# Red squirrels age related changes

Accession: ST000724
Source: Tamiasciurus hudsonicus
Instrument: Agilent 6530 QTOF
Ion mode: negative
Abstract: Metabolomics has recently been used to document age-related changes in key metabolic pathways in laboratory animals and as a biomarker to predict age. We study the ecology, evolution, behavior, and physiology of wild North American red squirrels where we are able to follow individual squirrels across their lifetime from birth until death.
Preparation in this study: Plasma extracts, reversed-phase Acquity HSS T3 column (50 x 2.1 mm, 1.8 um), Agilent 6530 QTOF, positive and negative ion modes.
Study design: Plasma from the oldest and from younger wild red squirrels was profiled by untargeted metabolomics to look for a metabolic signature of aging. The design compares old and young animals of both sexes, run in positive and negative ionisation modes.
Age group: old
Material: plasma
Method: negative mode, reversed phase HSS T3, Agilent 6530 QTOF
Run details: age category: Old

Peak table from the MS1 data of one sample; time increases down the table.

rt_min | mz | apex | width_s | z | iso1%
22.47 | 593.275 | 7.1e3 | 6 | 1 | 34
22.47 | 239.201 | 5.8e3 | 8 | 1 | 17
22.47 | 702.321 | 4.6e3 | 8 | 1 | 38
22.47 | 624.306 | 4.2e3 | 4 | - | -
22.47 | 792.574 | 4.0e3 | 3 | - | -
22.47 | 988.659 | 1.9e3 | 4 | - | -
22.47 | 912.630 | 1.9e3 | 7 | 1 | 57
22.48 | 544.299 | 7.6e3 | 3 | - | -
22.48 | 467.334 | 5.5e3 | 6 | 1 | 31
22.48 | 339.215 | 5.3e3 | 3 | - | -
22.48 | 251.201 | 3.9e3 | 4 | - | -
22.48 | 354.150 | 3.4e3 | 3 | - | -
22.48 | 535.370 | 2.1e3 | 4 | - | -
22.48 | 275.198 | 1.9e3 | 5 | - | -
22.48 | 450.330 | 1.8e3 | 7 | - | -
22.49 | 356.131 | 4.4e3 | 3 | - | -
22.49 | 457.289 | 3.3e3 | 7 | - | -
22.49 | 626.297 | 2.3e3 | 4 | - | -
22.49 | 481.331 | 2.0e3 | 3 | - | -
22.49 | 520.269 | 1.8e3 | 4 | - | -
22.49 | 538.334 | 9.7e3 | 3 | 1 | 47
22.49 | 346.101 | 7.5e3 | 3 | 1 | 27
22.49 | 748.548 | 6.2e3 | 3 | 1 | 47
22.49 | 582.357 | 5.8e3 | 2 | 1 | 58
22.49 | 379.275 | 4.6e3 | 20 | - | -
22.49 | 363.175 | 3.5e3 | 2 | - | -
22.49 | 285.160 | 2.8e3 | 3 | - | -
22.49 | 357.149 | 2.8e3 | 3 | - | -
22.49 | 659.414 | 2.8e3 | 3 | - | -
22.49 | 887.561 | 2.5e3 | 14 | - | -
22.49 | 608.332 | 2.5e3 | 4 | - | -
22.49 | 514.307 | 2.4e3 | 3 | - | -
22.49 | 816.538 | 2.1e3 | 2 | 1 | 62
22.49 | 863.557 | 1.8e3 | 5 | 1 | 45
22.50 | 573.491 | 6.2e3 | 3 | 1 | 41
22.50 | 559.475 | 5.7e3 | 3 | 1 | 38
22.50 | 337.154 | 5.6e3 | 4 | - | -
22.50 | 606.336 | 4.5e3 | 3 | - | -
22.50 | 739.537 | 2.3e3 | 2 | - | -
22.50 | 414.138 | 2.0e3 | 3 | - | -
